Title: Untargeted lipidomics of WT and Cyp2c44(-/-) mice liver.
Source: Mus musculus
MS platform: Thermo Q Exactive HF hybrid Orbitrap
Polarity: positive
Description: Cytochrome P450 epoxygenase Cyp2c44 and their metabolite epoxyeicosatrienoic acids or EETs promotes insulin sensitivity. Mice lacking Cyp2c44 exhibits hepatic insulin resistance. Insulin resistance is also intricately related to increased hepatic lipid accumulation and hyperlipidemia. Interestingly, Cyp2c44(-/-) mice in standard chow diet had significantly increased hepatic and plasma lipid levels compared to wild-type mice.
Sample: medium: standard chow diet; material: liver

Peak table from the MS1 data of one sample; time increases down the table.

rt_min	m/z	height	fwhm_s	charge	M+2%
4.59	570.3556	9.4e6	5	1	-
4.59	282.2792	8.5e6	9	1	-
4.59	372.2289	1.1e6	4	-	-
4.59	500.3942	9.6e5	29	1	-
4.62	498.3550	1.0e6	4	-	-
4.63	503.4314	1.5e6	6	-	-
4.63	498.2829	1.2e6	7	-	-
4.65	500.2734	1.1e6	5	-	-
4.65	456.3679	1.1e6	40	1	-
4.65	345.2425	1.1e6	5	-	-
4.65	486.3785	9.7e5	54	1	-
4.67	362.2691	6.0e6	5	1	-
4.67	314.2689	1.6e6	13	-	-
4.67	604.3609	1.5e6	9	1	-
4.69	420.2590	2.6e6	7	1	-
4.69	425.2144	1.6e6	4	-	-
4.69	441.1881	1.0e6	4	-	-
4.71	528.3080	5.7e6	6	1	-
4.71	568.3374	2.3e6	6	1	-
4.71	440.2768	1.5e6	6	1	-
4.71	416.3522	1.4e6	4	-	-
4.72	301.2163	1.9e6	7	-	-
4.72	395.3156	1.1e6	20	1	-
4.78	570.3559	6.7e6	4	1	-
4.78	618.3777	1.0e6	8	1	-
4.80	342.2640	1.9e6	6	-	-
4.80	355.3209	8.7e5	6	-	-
4.82	297.2791	2.4e6	8	1	-
4.82	314.3056	1.5e6	9	-	-
4.82	470.3836	1.5e6	42	-	-
4.82	383.3633	1.5e6	9	1	-
4.84	508.3395	9.4e6	7	1	5
4.84	438.3576	3.5e6	6	-	-
4.85	330.3369	3.3e6	7	1	-
4.85	596.3713	2.1e6	5	-	-
4.85	426.3574	2.0e6	7	1	-
4.85	302.3056	1.3e6	5	-	-
4.85	409.3312	1.1e6	9	-	-
4.85	546.3981	1.1e6	9	1	-
4.89	299.2582	2.2e6	18	1	-
4.89	383.3156	1.3e6	7	-	-
4.89	502.3734	1.1e6	9	1	-
4.91	528.3080	2.6e6	5	1	-
4.91	440.3731	2.4e6	7	1	-
4.91	306.2640	2.4e6	4	-	-
4.91	284.3312	2.2e6	5	-	-
4.91	289.2374	2.1e6	4	-	-
4.91	508.3035	1.9e6	4	-	-
4.91	367.3207	1.6e6	8	-	-
4.91	354.3364	1.1e6	7	-	-
4.91	708.4095	1.1e6	16	1	-
4.91	423.3465	9.1e5	8	-	-
4.93	397.3311	4.3e6	12	1	-
4.93	317.2475	2.1e6	7	-	-
4.93	419.3133	1.8e6	11	1	-
4.93	229.1951	1.3e6	4	-	-
4.93	467.4315	1.0e6	5	-	-
4.93	458.3473	9.6e5	35	1	-
4.95	568.3372	1.1e6	7	-	-
4.97	309.2788	6.9e6	10	1	-
4.97	570.3556	2.8e6	6	1	-
4.97	466.2922	2.2e6	7	1	-
4.99	991.6728	7.1e6	4	1	-
4.99	518.3206	7.0e6	6	1	-
4.99	351.3256	3.8e6	7	1	-
4.99	534.2945	2.1e6	6	-	-
4.99	592.3780	2.0e6	4	-	-
4.99	369.3361	1.6e6	7	-	-
4.99	390.2670	1.3e6	6	-	-
4.99	407.2933	1.1e6	6	-	-
4.99	592.3251	9.1e5	9	-	-
5.00	392.3521	4.7e6	6	1	-
5.00	372.3107	2.6e6	10	1	-
5.00	293.2476	1.6e6	9	-	-
5.02	506.3593	1.8e6	6	1	-
5.02	430.3526	1.3e6	26	1	-
5.04	740.4355	1.8e6	9	1	-
5.04	754.4517	1.7e6	9	1	-
5.04	652.3828	1.4e6	8	1	-
5.04	596.3718	1.1e6	4	-	-
5.04	998.5090	9.0e5	25	1	-
5.06	444.3681	1.3e6	13	1	-
5.06	427.3416	9.2e5	7	-	-
5.08	504.3079	5.3e6	6	1	-
5.08	365.3050	8.8e5	26	-	-
5.10	202.2162	2.6e6	65	-	-
5.10	528.3080	1.6e6	6	-	-
5.10	666.3987	1.5e6	6	1	-
5.10	534.3206	9.0e5	5	-	-
5.12	303.2320	5.8e6	5	-	-
5.12	314.2688	2.4e6	5	-	-
5.13	384.3471	7.8e6	5	1	-
5.13	256.2272	4.5e6	4	-	-
5.13	408.3236	2.3e6	7	-	-
5.13	367.3206	1.8e6	8	1	-
5.13	313.2736	1.8e6	8	-	-
5.13	704.4146	8.6e5	10	1	-
5.15	572.3713	5.9e6	5	1	-
5.15	698.3889	1.3e6	7	1	-
5.15	626.3676	8.9e5	7	-	-
5.17	618.3944	5.5e6	4	1	-
5.17	636.3877	2.9e6	7	1	-
5.17	966.5194	2.5e6	11	-	-
5.17	622.3722	2.0e6	10	1	-
5.17	317.2475	1.6e6	7	-	-
5.17	484.3992	1.5e6	4	-	-
5.17	394.2773	1.5e6	4	1	-
5.17	640.3801	1.3e6	5	-	-
5.17	367.2606	1.3e6	10	-	-
5.17	528.3908	1.2e6	5	-	-
5.17	316.2846	1.0e6	5	-	-
5.17	934.5307	9.7e5	15	1	-
5.19	402.3573	9.2e6	4	1	-
5.19	596.3556	5.8e6	4	1	-
5.19	544.3362	5.5e6	4	1	-
5.19	1043.7038	3.3e6	3	-	-
5.19	416.3364	1.5e6	8	-	-
5.19	650.4029	1.3e6	5	-	-
5.21	610.3722	3.1e6	5	-	-
5.21	372.2891	2.4e6	4	-	-
5.21	634.3715	1.2e6	3	-	-
5.22	499.0863	6.7e6	8	-	-
5.24	568.3594	1.5e6	5	-	-
5.24	427.3599	1.1e6	8	-	-
5.24	479.3336	9.2e5	6	-	-
5.25	496.1362	8.0e6	6	-	-
5.25	1486.9996	4.2e6	4	1	39
5.25	247.9133	2.1e6	5	-	-
5.25	247.9216	1.4e6	4	-	-
5.25	248.1642	1.1e6	5	-	-
5.25	992.5547	9.4e5	4	-	-
5.26	493.5924	5.8e6	5	-	-
5.26	499.1079	5.3e6	5	-	-
5.26	478.3275	1.5e6	6	-	-
5.26	494.5869	1.5e6	5	-	-
5.26	500.1196	1.4e6	5	-	-
5.26	300.9882	9.8e5	13	-	-
5.28	493.6131	6.7e6	8	-	-
5.28	492.3243	5.7e6	4	1	-
5.28	426.3570	3.5e6	9	-	-
5.28	497.5547	1.6e6	7	-	-
5.28	970.6283	1.3e6	4	-	-
5.29	530.3229	3.2e6	4	1	-
5.29	1013.6548	2.8e6	8	1	15
5.29	1003.1647	1.1e6	6	-	-
5.31	534.2942	6.7e6	4	1	-
5.31	1075.6925	5.3e6	4	1	20
5.31	309.2420	2.8e6	4	-	-
5.31	554.3079	1.4e6	4	-	-
5.31	479.4325	1.2e6	4	-	-
5.31	299.2577	1.2e6	7	-	-
5.31	484.3989	8.8e5	8	-	-
5.33	602.3425	5.4e6	3	-	-
5.33	418.3670	4.5e6	4	1	-
5.33	341.3048	1.9e6	4	-	-
5.33	487.3528	1.5e6	4	-	-
5.33	426.3927	1.5e6	5	-	-
5.33	744.4454	1.3e6	5	1	-
5.33	732.4448	1.2e6	5	1	-
5.33	680.4135	1.0e6	7	1	-
5.33	358.3310	9.2e5	4	-	-
5.35	311.2941	5.5e6	5	1	-
5.35	328.3208	3.7e6	6	1	-
5.35	428.3728	3.6e6	5	-	-
5.35	572.3703	2.6e6	4	1	-
5.35	980.6227	2.5e6	4	-	-
5.35	584.3553	2.2e6	4	-	-
5.35	674.4039	2.1e6	6	1	-
5.35	388.3421	1.1e6	5	-	-
5.36	485.2891	8.1e6	4	1	-
5.36	949.6256	5.0e6	5	1	16
5.36	966.5191	3.2e6	12	1	21
5.36	1033.6466	2.3e6	5	1	-
5.36	933.5953	1.8e6	4	-	-
5.36	598.3702	1.3e6	4	-	-
5.36	444.3675	1.2e6	8	1	-
5.36	523.4563	8.8e5	6	-	-
5.36	409.3311	8.8e5	5	-	-
5.38	379.3201	3.2e6	8	1	-
5.38	608.3915	2.3e6	5	1	-
5.38	424.2437	1.5e6	5	-	-
5.38	301.2158	9.5e5	6	-	-
5.39	982.6851	6.4e6	5	1	-
5.39	1360.8613	5.5e6	4	1	31
5.39	436.2813	3.8e6	5	1	-
5.39	313.2732	3.3e6	6	1	-
5.39	476.2725	2.0e6	6	-	-
5.39	490.3884	1.7e6	5	1	-
5.39	456.7020	1.6e6	6	-	-
5.39	451.9009	1.6e6	4	-	-
5.39	662.4030	1.3e6	9	1	-
5.41	482.3238	3.2e6	5	1	-
5.41	414.3571	2.5e6	7	1	-
5.41	590.3810	2.5e6	4	-	-
5.41	688.4191	2.2e6	6	1	-
5.41	618.3947	2.1e6	6	1	-
5.41	664.4182	1.2e6	6	1	-
5.41	551.3798	1.0e6	6	-	-
5.41	1047.6627	1.0e6	5	1	-
5.41	1428.9250	9.1e5	4	1	-
